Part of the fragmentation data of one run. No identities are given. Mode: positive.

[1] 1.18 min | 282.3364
109.126 (0.19), 121.099 (0.10), 123.118 (0.11), 135.111 (0.22), 149.150 (0.23), 151.107 (0.13), 153.076 (0.10), 163.128 (0.28), 167.131 (0.20), 207.086 (0.09), 245.057 (0.20), 247.213 (1.00), 248.239 (0.13), 263.233 (0.35), 264.152 (0.12), 265.198 (0.97), 266.192 (0.13), 280.726 (0.11)

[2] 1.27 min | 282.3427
121.112 (0.12), 125.136 (0.25), 135.115 (0.16), 149.026 (0.11), 149.194 (0.09), 151.160 (0.11), 156.096 (0.09), 177.113 (0.13), 191.166 (0.28), 226.121 (0.12), 245.199 (0.17), 247.220 (0.90), 248.182 (0.26), 262.149 (0.11), 263.188 (0.56), 264.223 (0.13), 265.202 (1.00), 266.227 (0.25)

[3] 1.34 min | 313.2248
109.124 (0.36), 113.023 (0.10), 123.099 (0.23), 133.053 (0.10), 137.067 (0.18), 149.194 (0.13), 191.119 (0.17), 195.054 (0.11), 237.288 (0.12), 247.204 (0.61), 248.275 (0.24), 253.168 (0.15), 265.231 (1.00), 292.053 (0.12), 292.995 (0.25), 295.021 (0.16), 295.275 (0.13), 302.243 (0.12)

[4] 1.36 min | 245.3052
117.996 (0.16), 119.147 (0.27), 120.063 (0.95), 135.094 (0.40), 139.085 (0.17), 143.137 (0.34), 147.123 (0.37), 160.178 (0.30), 173.201 (0.47), 185.092 (0.41), 199.165 (0.99), 200.111 (0.24), 209.083 (0.34), 217.083 (0.80), 221.839 (0.28), 225.102 (0.38), 226.127 (0.42), 227.227 (1.00)

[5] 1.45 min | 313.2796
109.094 (0.13), 117.073 (0.14), 123.111 (0.14), 135.098 (0.21), 151.011 (0.15), 185.142 (0.18), 219.180 (0.20), 237.185 (0.18), 247.231 (0.46), 253.996 (0.17), 257.280 (0.33), 265.237 (1.00), 294.213 (0.14), 295.016 (0.20), 295.255 (0.29), 296.261 (0.60), 296.718 (0.20), 297.057 (0.35)

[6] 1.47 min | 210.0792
105.083 (0.03), 115.085 (0.04), 150.896 (0.06), 151.143 (0.12), 172.926 (0.02), 177.142 (0.07), 179.973 (0.10), 190.021 (0.40), 191.019 (1.00), 191.909 (0.17), 192.178 (0.15), 193.150 (0.04), 195.959 (0.03)

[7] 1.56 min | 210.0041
110.083 (0.05), 122.999 (0.22), 134.084 (0.10), 135.083 (0.04), 137.021 (0.04), 139.083 (0.06), 149.111 (0.26), 150.083 (0.06), 152.022 (0.26), 163.082 (0.05), 167.022 (0.09), 172.021 (0.04), 180.141 (0.08), 190.052 (0.33), 191.017 (1.00), 191.867 (0.22)

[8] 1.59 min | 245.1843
120.091 (0.53), 145.115 (0.22), 146.990 (0.15), 165.077 (0.16), 170.075 (0.13), 186.865 (0.20), 189.112 (0.22), 197.109 (0.27), 199.083 (0.49), 200.084 (0.13), 201.086 (0.29), 205.197 (0.18), 215.076 (0.44), 217.102 (1.00), 225.046 (0.49), 225.909 (0.17), 227.050 (0.19), 227.274 (0.44)

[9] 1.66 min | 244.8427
120.126 (0.68), 133.028 (0.26), 147.084 (0.21), 147.959 (0.16), 162.147 (0.19), 173.157 (0.33), 175.178 (0.28), 185.191 (0.21), 188.996 (0.97), 199.153 (0.94), 199.959 (0.30), 203.775 (0.31), 209.136 (0.43), 217.015 (1.00), 224.970 (0.37), 226.162 (0.85), 227.133 (0.45), 228.959 (0.17)

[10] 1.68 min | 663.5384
495.194 (0.23), 496.262 (0.16), 551.279 (0.68), 552.219 (0.29), 574.542 (0.04), 601.069 (0.05), 602.075 (0.07), 607.304 (1.00), 608.311 (0.25), 608.586 (0.04), 615.759 (0.04), 616.589 (0.04), 618.535 (0.05), 626.852 (0.09), 643.990 (0.04), 645.062 (0.05), 645.646 (0.08), 646.674 (0.07)

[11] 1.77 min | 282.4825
123.086 (0.07), 134.021 (0.05), 135.110 (0.11), 137.115 (0.07), 149.146 (0.20), 156.044 (0.06), 163.152 (0.12), 165.075 (0.06), 167.043 (0.05), 171.168 (0.05), 177.177 (0.14), 226.009 (0.11), 237.072 (0.10), 245.161 (0.13), 247.227 (1.00), 263.252 (0.29), 265.258 (0.48), 280.774 (0.05)

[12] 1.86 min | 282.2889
111.108 (0.08), 135.112 (0.15), 137.106 (0.10), 149.089 (0.10), 163.163 (0.28), 177.052 (0.17), 179.141 (0.12), 191.218 (0.12), 195.090 (0.10), 205.067 (0.11), 225.974 (0.13), 236.964 (0.09), 245.156 (0.21), 247.211 (1.00), 263.129 (0.35), 264.052 (0.15), 265.256 (0.74), 266.267 (0.08)

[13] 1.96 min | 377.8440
155.038 (0.17), 157.113 (0.30), 158.071 (0.11), 159.067 (0.27), 171.125 (0.21), 185.149 (0.11), 195.073 (0.12), 197.112 (0.23), 199.068 (0.11), 211.208 (0.13), 223.167 (0.14), 249.047 (0.11), 250.054 (0.13), 251.120 (1.00), 252.150 (0.19), 253.179 (0.23), 358.090 (0.11), 361.177 (0.21)

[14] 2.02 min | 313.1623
109.115 (0.21), 123.108 (0.24), 135.106 (0.18), 147.039 (0.25), 177.109 (0.16), 197.073 (0.14), 237.230 (0.19), 242.046 (0.14), 247.237 (0.60), 253.086 (0.14), 265.244 (1.00), 268.178 (0.15), 293.088 (0.16), 294.190 (0.23), 294.997 (0.12), 295.170 (0.25), 296.270 (0.35), 297.094 (0.12)

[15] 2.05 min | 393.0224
148.971 (0.72), 167.032 (0.27), 195.037 (0.11), 199.103 (0.13), 212.043 (0.11), 251.172 (0.42), 253.021 (0.16), 268.113 (1.00), 269.220 (0.26), 279.071 (0.32), 334.173 (0.18), 335.235 (0.13), 361.238 (0.16), 370.740 (0.13), 375.344 (0.20), 375.849 (0.13), 376.238 (0.45), 377.233 (0.14)

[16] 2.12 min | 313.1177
109.098 (0.25), 163.117 (0.20), 166.072 (0.50), 227.058 (0.33), 237.226 (0.40), 238.121 (0.27), 247.152 (0.82), 248.165 (0.26), 257.191 (0.63), 258.209 (0.28), 265.222 (1.00), 266.183 (0.30), 285.299 (0.36), 293.144 (0.27), 294.088 (0.79), 295.094 (0.79), 296.150 (0.28), 296.371 (0.48)

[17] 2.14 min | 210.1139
113.927 (0.02), 121.136 (0.14), 133.061 (0.06), 149.061 (0.17), 163.027 (0.02), 167.015 (0.16), 175.124 (0.15), 180.058 (0.13), 191.032 (1.00), 191.801 (0.03), 192.072 (0.27), 194.897 (0.05)

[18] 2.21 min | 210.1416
136.009 (0.18), 137.928 (0.04), 144.865 (0.03), 145.057 (0.06), 151.051 (0.02), 159.990 (0.04), 161.147 (0.08), 163.022 (0.09), 167.053 (0.11), 173.053 (0.08), 180.147 (0.08), 181.209 (0.08), 191.023 (1.00), 191.780 (0.03), 191.968 (0.16), 192.158 (0.04)

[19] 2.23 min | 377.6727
131.099 (0.11), 142.101 (0.10), 157.115 (0.20), 159.087 (0.29), 171.114 (0.31), 185.196 (0.09), 197.172 (0.29), 199.085 (0.10), 210.190 (0.08), 250.108 (0.14), 251.140 (1.00), 252.149 (0.20), 253.216 (0.23), 293.187 (0.15), 329.931 (0.08), 341.209 (0.14), 360.294 (0.16), 361.223 (0.12)

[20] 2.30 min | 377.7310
142.105 (0.09), 147.137 (0.12), 157.064 (0.31), 159.111 (0.33), 171.104 (0.29), 183.052 (0.16), 196.136 (0.10), 197.088 (0.33), 207.111 (0.12), 210.036 (0.10), 211.080 (0.10), 249.074 (0.10), 251.149 (1.00), 253.163 (0.19), 295.164 (0.11), 322.179 (0.15), 359.202 (0.13), 361.132 (0.20)

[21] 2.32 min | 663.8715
495.179 (0.22), 496.230 (0.08), 551.252 (0.96), 552.340 (0.30), 553.318 (0.09), 560.898 (0.04), 581.303 (0.04), 603.740 (0.03), 604.101 (0.03), 607.266 (1.00), 608.309 (0.23), 609.247 (0.07), 618.639 (0.06), 618.973 (0.07), 622.048 (0.03), 627.748 (0.03), 629.001 (0.03), 644.503 (0.05)

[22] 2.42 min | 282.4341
111.091 (0.08), 121.092 (0.08), 135.123 (0.09), 137.142 (0.08), 139.100 (0.06), 149.077 (0.08), 177.183 (0.11), 198.116 (0.09), 205.196 (0.08), 219.168 (0.06), 226.029 (0.13), 236.986 (0.10), 245.121 (0.13), 247.246 (1.00), 248.161 (0.10), 263.158 (0.27), 263.888 (0.07), 265.240 (0.57)

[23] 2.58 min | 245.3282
109.097 (0.41), 120.111 (0.70), 120.928 (0.65), 159.100 (0.35), 161.054 (0.33), 165.050 (0.43), 173.116 (0.31), 174.209 (0.45), 199.224 (0.37), 200.085 (0.33), 203.954 (0.61), 209.139 (0.33), 217.032 (1.00), 225.174 (0.37), 226.229 (0.90), 226.947 (0.67), 227.127 (0.77), 228.810 (0.35)

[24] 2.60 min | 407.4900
177.183 (0.05), 184.913 (0.09), 189.130 (0.08), 199.035 (0.14), 200.931 (0.10), 283.126 (0.07), 321.037 (0.09), 361.161 (0.08), 362.177 (0.07), 363.227 (0.12), 379.117 (0.16), 380.191 (0.06), 381.143 (0.08), 389.144 (1.00), 389.873 (0.08), 390.135 (0.30), 391.107 (0.25), 391.284 (0.05)

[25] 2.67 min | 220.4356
100.024 (0.04), 109.086 (0.04), 121.991 (0.07), 123.147 (0.08), 127.022 (0.07), 131.022 (0.06), 133.115 (0.04), 160.084 (0.05), 161.089 (0.85), 163.212 (0.05), 173.070 (0.06), 176.115 (0.03), 177.029 (0.11), 178.210 (0.16), 183.075 (0.19), 200.940 (1.00), 202.128 (1.00), 203.084 (0.05)

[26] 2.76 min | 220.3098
108.147 (0.08), 118.060 (0.04), 121.115 (0.05), 132.989 (0.04), 135.146 (0.05), 145.146 (0.03), 146.022 (0.05), 158.956 (0.07), 161.102 (0.50), 177.958 (0.15), 178.804 (0.06), 183.046 (0.04), 187.147 (0.07), 200.912 (0.34), 202.098 (1.00), 203.101 (0.03)

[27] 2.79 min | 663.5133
495.208 (0.34), 496.194 (0.22), 497.234 (0.06), 512.020 (0.04), 533.113 (0.05), 551.243 (0.91), 552.254 (0.27), 553.389 (0.06), 607.319 (1.00), 608.317 (0.38), 615.527 (0.04), 616.628 (0.08), 617.537 (0.08), 617.915 (0.07), 643.826 (0.11), 646.195 (0.07), 647.453 (0.06), 651.390 (0.09)

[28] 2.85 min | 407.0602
177.149 (0.13), 189.116 (0.07), 198.922 (0.21), 201.115 (0.09), 213.101 (0.09), 281.101 (0.09), 292.964 (0.08), 321.157 (0.12), 361.075 (0.14), 362.107 (0.13), 379.171 (0.09), 386.394 (0.11), 387.105 (0.26), 388.134 (0.13), 388.870 (0.14), 389.151 (1.00), 390.124 (0.29), 391.227 (0.11)

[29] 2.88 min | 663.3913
334.022 (0.04), 495.236 (0.21), 496.345 (0.12), 551.307 (1.00), 552.265 (0.34), 552.866 (0.04), 556.771 (0.04), 601.872 (0.04), 602.526 (0.04), 603.793 (0.04), 607.317 (0.64), 608.302 (0.34), 617.844 (0.07), 621.592 (0.04), 628.020 (0.04), 644.203 (0.05), 645.003 (0.05), 659.832 (0.04)

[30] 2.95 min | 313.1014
109.087 (0.22), 137.171 (0.19), 145.037 (0.55), 171.053 (0.20), 172.183 (0.20), 177.042 (0.82), 188.021 (0.67), 247.182 (0.37), 253.022 (0.28), 265.164 (1.00), 271.215 (0.26), 277.056 (0.31), 285.329 (0.21), 293.169 (0.29), 294.053 (0.48), 294.302 (0.21), 295.195 (0.28), 297.186 (0.20)

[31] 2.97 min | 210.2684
110.058 (0.07), 149.061 (0.06), 150.928 (0.04), 153.105 (0.04), 168.116 (0.05), 173.021 (0.04), 181.169 (0.07), 190.213 (0.16), 190.993 (1.00), 192.049 (0.14), 192.961 (0.10)

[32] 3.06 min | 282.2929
123.166 (0.09), 133.100 (0.08), 135.109 (0.13), 149.113 (0.21), 153.177 (0.09), 163.162 (0.08), 165.110 (0.09), 191.088 (0.12), 193.114 (0.08), 205.187 (0.09), 221.204 (0.13), 226.087 (0.10), 237.026 (0.19), 245.146 (0.29), 247.211 (0.60), 263.211 (0.43), 264.143 (0.14), 265.222 (1.00)

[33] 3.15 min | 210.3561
124.053 (0.10), 133.178 (0.03), 149.081 (0.07), 180.053 (0.02), 189.932 (0.13), 190.121 (0.08), 190.981 (1.00), 191.957 (0.35)

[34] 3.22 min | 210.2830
111.086 (0.03), 148.982 (0.09), 163.096 (0.08), 165.072 (0.06), 166.981 (0.06), 175.013 (0.04), 188.116 (0.06), 190.167 (0.07), 191.029 (1.00), 191.772 (0.09), 192.113 (0.06), 193.033 (0.02)

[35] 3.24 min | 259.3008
143.959 (0.16), 149.116 (0.23), 159.182 (0.17), 173.928 (1.00), 179.154 (0.15), 187.034 (0.28), 187.928 (0.15), 201.152 (0.16), 219.209 (0.23), 223.014 (0.34), 226.010 (0.22), 230.175 (0.38), 235.802 (0.43), 236.925 (0.24), 239.070 (0.32), 240.985 (0.21), 241.921 (0.40), 254.991 (0.18)

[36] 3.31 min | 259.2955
103.128 (0.24), 106.980 (0.15), 122.147 (0.19), 174.000 (1.00), 179.131 (0.46), 187.052 (0.39), 188.959 (0.17), 200.059 (0.29), 201.115 (0.12), 203.037 (0.17), 215.132 (0.13), 223.111 (0.22), 224.084 (0.14), 230.272 (0.13), 235.911 (0.20), 239.177 (0.46), 241.146 (0.41), 242.071 (0.17)

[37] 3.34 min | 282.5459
111.148 (0.14), 121.139 (0.14), 125.039 (0.08), 137.156 (0.11), 151.134 (0.07), 163.104 (0.08), 177.049 (0.21), 223.154 (0.09), 226.088 (0.14), 237.077 (0.09), 245.116 (0.18), 247.230 (1.00), 248.215 (0.15), 253.094 (0.08), 263.233 (0.25), 264.055 (0.13), 265.182 (0.76), 266.087 (0.09)

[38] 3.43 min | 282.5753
107.117 (0.17), 109.103 (0.13), 123.109 (0.12), 135.030 (0.13), 137.085 (0.19), 149.089 (0.20), 165.090 (0.12), 177.083 (0.13), 191.179 (0.10), 195.171 (0.11), 226.066 (0.11), 245.144 (0.18), 247.215 (0.69), 248.208 (0.12), 263.182 (0.46), 264.028 (0.11), 265.205 (1.00), 266.202 (0.13)

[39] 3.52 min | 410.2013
162.114 (0.33), 163.103 (0.15), 177.230 (0.16), 190.007 (0.42), 191.084 (0.16), 200.992 (0.18), 283.072 (0.75), 288.885 (0.22), 289.193 (0.14), 297.053 (0.13), 363.167 (0.21), 363.959 (0.15), 373.159 (0.13), 374.793 (0.17), 390.201 (0.27), 391.163 (1.00), 392.010 (0.25), 393.011 (0.24)

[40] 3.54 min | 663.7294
432.022 (0.04), 495.179 (0.24), 495.348 (0.05), 496.259 (0.20), 524.866 (0.05), 551.288 (0.67), 552.221 (0.28), 552.516 (0.07), 553.240 (0.07), 571.897 (0.05), 607.321 (1.00), 608.264 (0.16), 618.464 (0.05), 619.105 (0.05), 628.014 (0.04), 636.273 (0.05), 643.792 (0.10), 646.756 (0.06)

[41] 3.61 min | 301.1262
165.178 (0.02), 166.955 (0.03), 186.995 (0.08), 201.013 (0.03), 228.996 (0.02), 263.225 (0.03), 281.060 (0.11), 282.123 (0.07), 283.107 (1.00), 284.078 (0.17)

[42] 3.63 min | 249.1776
131.164 (0.39), 135.108 (0.11), 157.150 (0.21), 159.054 (0.96), 161.101 (0.27), 173.046 (0.11), 187.044 (1.00), 189.063 (0.68), 191.160 (0.11), 198.925 (0.19), 203.104 (0.10), 204.026 (0.11), 216.021 (0.12), 219.003 (0.11), 221.070 (0.40), 228.990 (0.11), 230.083 (0.17), 231.043 (0.63)

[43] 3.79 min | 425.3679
138.082 (0.12), 170.106 (0.12), 237.727 (0.05), 238.130 (0.11), 256.153 (0.12), 265.125 (0.09), 307.121 (0.02), 338.119 (0.03), 378.873 (0.03), 389.191 (0.10), 390.148 (0.03), 407.175 (1.00), 408.181 (0.29), 409.221 (0.06)

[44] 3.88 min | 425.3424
256.078 (0.08), 257.290 (0.05), 312.003 (0.05), 338.075 (0.07), 338.901 (0.05), 361.929 (0.05), 373.067 (0.12), 378.840 (0.10), 380.291 (0.08), 389.190 (0.08), 396.051 (0.05), 402.320 (0.05), 405.051 (0.05), 406.228 (0.13), 407.219 (1.00), 408.204 (0.33), 409.187 (0.09), 416.828 (0.09)

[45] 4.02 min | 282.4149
123.002 (0.12), 125.063 (0.08), 135.106 (0.15), 149.077 (0.11), 163.083 (0.26), 167.107 (0.09), 170.111 (0.14), 193.200 (0.13), 226.105 (0.08), 236.980 (0.17), 241.839 (0.07), 245.199 (0.19), 247.198 (1.00), 248.202 (0.07), 255.055 (0.12), 263.139 (0.35), 264.040 (0.09), 265.199 (0.67)

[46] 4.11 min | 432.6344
223.113 (0.03), 245.178 (0.03), 262.022 (0.02), 310.174 (0.03), 320.931 (0.03), 355.094 (0.05), 356.972 (0.03), 385.138 (0.04), 393.147 (0.03), 397.063 (0.04), 403.104 (0.61), 403.681 (0.03), 404.061 (0.11), 413.092 (0.04), 414.030 (0.05), 414.247 (0.04), 415.223 (1.00), 416.195 (0.20)

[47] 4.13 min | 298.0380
140.054 (0.17), 153.051 (0.49), 154.077 (0.14), 166.005 (0.72), 177.148 (0.15), 180.030 (0.52), 180.921 (0.34), 184.112 (0.17), 185.923 (0.15), 198.062 (0.22), 222.986 (0.72), 224.131 (0.23), 248.034 (0.15), 249.992 (0.13), 266.136 (1.00), 278.194 (0.26), 279.031 (0.44), 280.095 (0.38)

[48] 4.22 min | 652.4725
226.981 (0.04), 244.104 (0.94), 245.079 (0.13), 409.172 (0.07), 409.325 (0.02), 410.257 (0.02), 440.206 (1.00), 441.198 (0.11), 506.230 (0.03), 605.671 (0.03), 643.186 (0.03)

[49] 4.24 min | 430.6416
233.008 (0.21), 234.133 (0.55), 249.195 (0.15), 267.100 (0.34), 310.118 (0.23), 310.978 (0.27), 372.116 (0.21), 394.235 (0.20), 395.231 (0.18), 398.280 (0.38), 399.190 (0.21), 411.048 (0.35), 411.424 (0.17), 411.919 (0.27), 412.181 (0.23), 413.141 (0.47), 414.167 (0.16), 415.181 (1.00)

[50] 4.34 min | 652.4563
198.050 (0.10), 244.096 (0.82), 245.148 (0.20), 381.183 (0.12), 440.188 (1.00), 441.180 (0.20), 505.774 (0.10), 592.148 (0.09), 604.731 (0.10), 606.694 (0.17), 607.492 (0.12), 615.960 (0.09), 627.085 (0.13), 632.791 (0.10), 633.348 (0.11), 633.988 (0.11), 635.001 (0.09), 635.229 (0.12)

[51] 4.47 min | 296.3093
125.029 (0.12), 154.035 (0.21), 177.058 (0.07), 187.136 (0.15), 188.025 (0.09), 198.027 (0.27), 203.104 (0.07), 203.971 (0.08), 205.012 (0.09), 220.051 (1.00), 228.034 (0.10), 236.073 (0.24), 246.069 (0.23), 247.057 (0.16), 249.098 (0.09), 260.130 (0.25), 278.091 (0.72), 279.119 (0.08)

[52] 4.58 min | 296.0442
142.044 (0.63), 153.041 (0.13), 154.037 (0.17), 168.089 (0.14), 177.036 (0.08), 180.066 (0.09), 182.059 (0.12), 198.055 (0.10), 220.082 (0.18), 229.049 (0.09), 234.083 (0.13), 246.053 (0.10), 248.047 (0.35), 252.131 (0.11), 260.092 (0.23), 276.082 (1.00), 277.110 (0.23), 278.130 (0.43)

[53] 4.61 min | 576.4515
183.215 (0.14), 211.096 (0.45), 212.083 (0.10), 223.136 (0.14), 251.094 (0.69), 326.205 (0.70), 327.186 (0.23), 439.261 (0.18), 461.222 (1.00), 462.232 (0.19), 528.806 (0.09), 529.005 (0.11), 531.100 (0.12), 557.004 (0.20), 558.041 (0.15), 558.224 (0.08), 559.129 (0.14), 559.852 (0.08)

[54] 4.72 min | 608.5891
294.074 (0.07), 336.016 (0.07), 337.071 (0.07), 338.165 (0.22), 339.205 (0.08), 479.139 (0.11), 480.994 (0.06), 527.014 (0.06), 560.798 (0.08), 566.947 (0.05), 571.067 (0.06), 572.056 (0.10), 573.032 (0.08), 588.950 (0.11), 589.250 (0.05), 590.574 (0.08), 591.240 (1.00), 592.234 (0.29)

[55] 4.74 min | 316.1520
138.063 (0.07), 164.074 (0.05), 165.058 (0.13), 182.055 (1.00), 183.107 (0.08), 194.062 (0.04), 196.018 (0.04), 198.020 (0.03), 236.107 (0.27), 265.083 (0.03), 267.083 (0.03), 278.104 (0.03), 280.090 (0.08), 281.109 (0.04), 296.108 (0.29), 297.134 (0.13), 298.060 (0.12), 299.086 (0.04)

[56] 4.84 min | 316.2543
180.037 (0.21), 181.048 (0.03), 182.067 (0.06), 237.102 (0.06), 250.089 (0.07), 279.210 (0.03), 280.096 (1.00), 281.156 (0.13), 296.040 (0.04), 297.119 (0.03), 297.684 (0.04), 298.072 (0.27), 299.059 (0.04)

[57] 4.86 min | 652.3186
244.073 (0.04), 313.991 (0.02), 336.087 (0.39), 337.108 (0.18), 338.130 (1.00), 339.079 (0.05), 340.131 (0.06), 505.085 (0.02), 552.072 (0.02), 591.177 (0.03), 604.857 (0.03), 605.202 (0.02), 605.893 (0.02), 617.120 (0.03), 635.170 (0.09), 635.362 (0.08), 635.754 (0.03), 636.305 (0.04)

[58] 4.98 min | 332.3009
120.085 (0.06), 121.072 (0.02), 148.163 (0.04), 152.056 (0.03), 152.977 (0.02), 180.023 (1.00), 181.081 (0.08), 196.044 (0.10), 198.073 (0.08), 199.078 (0.02), 214.020 (0.24), 214.979 (0.06), 240.991 (0.02), 296.103 (0.85), 297.135 (0.10), 313.226 (0.05), 314.082 (0.22), 315.054 (0.08)

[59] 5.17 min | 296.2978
125.054 (0.06), 154.046 (1.00), 155.042 (0.07), 170.070 (0.07), 172.023 (0.21), 177.082 (0.06), 184.049 (0.87), 192.008 (0.05), 198.034 (0.08), 208.039 (0.09), 211.978 (0.09), 246.158 (0.11), 247.042 (0.15), 248.045 (0.06), 249.051 (0.05), 254.070 (0.07), 265.039 (0.11), 278.085 (0.24)

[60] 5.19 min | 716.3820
352.099 (0.12), 353.246 (0.03), 354.123 (1.00), 384.128 (0.31), 385.043 (0.07), 386.073 (0.24), 425.912 (0.03), 655.919 (0.03), 669.138 (0.03), 669.816 (0.03), 678.090 (0.03), 679.138 (0.03), 680.157 (0.15), 681.205 (0.08), 696.279 (0.04), 697.041 (0.05), 698.165 (0.24), 699.113 (0.08)

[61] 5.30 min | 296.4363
154.063 (0.49), 165.998 (0.16), 172.028 (0.13), 180.089 (0.12), 184.035 (1.00), 185.041 (0.21), 197.985 (0.15), 222.135 (0.14), 236.039 (0.16), 248.986 (0.29), 252.107 (0.15), 254.018 (0.17), 254.289 (0.14), 265.094 (0.13), 266.075 (0.12), 277.113 (0.28), 278.088 (0.37), 279.133 (0.20)

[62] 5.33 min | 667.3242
321.178 (0.46), 322.024 (0.66), 336.102 (1.00), 338.150 (0.46), 354.116 (0.60), 368.129 (0.73), 370.070 (0.33), 445.133 (0.28), 534.749 (0.30), 620.168 (0.33), 630.214 (0.26), 632.152 (0.36), 633.219 (0.32), 636.552 (0.30), 648.130 (0.38), 649.891 (0.27), 650.085 (0.24), 651.118 (0.31)

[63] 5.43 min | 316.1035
123.096 (0.04), 151.015 (0.53), 152.050 (0.06), 167.072 (0.04), 172.042 (0.02), 180.070 (0.27), 181.019 (0.04), 198.037 (0.92), 199.079 (0.08), 200.068 (0.11), 213.998 (0.05), 267.086 (0.04), 270.123 (0.05), 280.105 (0.12), 296.072 (0.10), 297.229 (0.11), 298.079 (1.00), 299.092 (0.07)

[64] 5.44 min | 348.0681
152.029 (0.35), 170.035 (0.45), 181.998 (0.32), 199.974 (0.09), 212.046 (0.22), 213.012 (0.32), 227.111 (0.09), 229.976 (0.74), 250.072 (0.16), 268.121 (0.17), 272.096 (0.09), 301.876 (0.15), 312.091 (0.17), 313.152 (0.10), 328.140 (0.66), 329.139 (0.33), 330.028 (1.00), 331.041 (0.11)

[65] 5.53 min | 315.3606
151.066 (0.10), 153.066 (0.03), 167.012 (0.03), 180.083 (0.19), 182.067 (0.23), 198.049 (0.48), 200.057 (0.03), 214.062 (0.40), 215.083 (0.03), 225.118 (0.03), 251.079 (0.05), 267.090 (0.06), 269.117 (0.95), 280.126 (0.10), 282.083 (0.07), 296.106 (0.14), 297.084 (0.04), 298.099 (1.00)

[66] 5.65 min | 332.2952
182.013 (0.11), 185.026 (0.02), 193.086 (0.02), 214.032 (0.88), 215.025 (0.03), 239.124 (0.02), 282.117 (0.08), 285.109 (0.14), 296.140 (0.16), 300.117 (0.58), 301.071 (0.02), 312.185 (0.03), 313.326 (0.16), 314.060 (1.00)

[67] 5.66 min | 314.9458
150.046 (0.11), 151.058 (0.29), 180.042 (0.43), 182.046 (0.29), 198.019 (0.53), 200.100 (0.07), 214.030 (1.00), 220.097 (0.11), 251.120 (0.09), 267.054 (0.11), 269.094 (0.61), 270.155 (0.08), 278.068 (0.08), 280.093 (0.16), 282.120 (0.13), 296.105 (0.62), 297.109 (0.21), 298.075 (0.83)

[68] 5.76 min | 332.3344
167.042 (0.04), 169.062 (0.05), 214.020 (0.17), 215.125 (0.02), 216.040 (0.16), 267.085 (0.16), 268.076 (0.04), 285.087 (1.00), 286.115 (0.40), 287.132 (0.04), 296.092 (0.26), 297.059 (0.04), 314.040 (0.12)

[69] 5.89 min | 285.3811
109.103 (0.11), 125.054 (0.61), 129.038 (0.38), 141.083 (0.20), 154.092 (0.22), 155.060 (0.14), 156.994 (0.17), 167.071 (0.09), 169.052 (0.45), 179.111 (0.11), 185.045 (1.00), 189.067 (0.19), 193.128 (0.09), 207.040 (0.54), 221.088 (0.26), 225.097 (0.46), 266.168 (0.10), 267.112 (0.12)

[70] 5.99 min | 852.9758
380.264 (0.03), 398.352 (0.18), 399.336 (0.04), 560.399 (0.03), 706.423 (1.00), 707.373 (0.35), 708.415 (0.10), 850.545 (0.03)

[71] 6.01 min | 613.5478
228.121 (0.06), 292.104 (0.06), 310.116 (0.05), 346.143 (0.13), 359.128 (0.08), 459.201 (0.15), 460.142 (0.05), 461.201 (0.09), 477.119 (0.11), 480.242 (0.06), 495.176 (0.45), 496.117 (0.15), 497.163 (1.00), 498.212 (0.26), 541.259 (0.06), 577.208 (0.08), 595.208 (0.25), 596.141 (0.10)

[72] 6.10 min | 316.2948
151.057 (0.10), 166.064 (0.05), 180.042 (0.06), 182.094 (0.03), 198.037 (0.36), 214.077 (0.02), 251.157 (0.07), 264.046 (0.03), 265.102 (0.02), 269.083 (0.74), 270.154 (0.05), 280.056 (0.05), 282.165 (0.02), 284.144 (0.04), 296.132 (0.12), 297.124 (0.10), 298.113 (1.00), 299.137 (0.06)

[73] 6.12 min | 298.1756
111.008 (0.09), 151.110 (0.13), 166.052 (0.09), 170.045 (0.12), 180.038 (0.51), 182.053 (0.10), 184.029 (1.00), 191.169 (0.08), 198.036 (0.20), 208.145 (0.07), 212.035 (0.19), 252.024 (0.13), 254.115 (0.25), 264.009 (0.14), 266.252 (0.09), 278.087 (0.21), 280.075 (0.45), 281.025 (0.08)

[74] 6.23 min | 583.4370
280.156 (0.17), 298.153 (0.35), 316.173 (0.08), 347.071 (0.09), 397.153 (0.31), 398.139 (0.14), 415.169 (0.18), 429.177 (0.23), 447.169 (0.96), 448.222 (0.23), 449.214 (0.08), 465.164 (1.00), 466.158 (0.18), 467.134 (0.10), 529.190 (0.09), 530.236 (0.10), 547.238 (0.09), 565.161 (0.21)

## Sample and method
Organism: Fungi
Instrument: amaZon X
Preparation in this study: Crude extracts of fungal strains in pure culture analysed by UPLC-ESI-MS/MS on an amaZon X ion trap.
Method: UPLC-ESI-MS/MS, amaZon X
Setting: root endosphere isolate
Material: crude extract of pure fungal culture
Title: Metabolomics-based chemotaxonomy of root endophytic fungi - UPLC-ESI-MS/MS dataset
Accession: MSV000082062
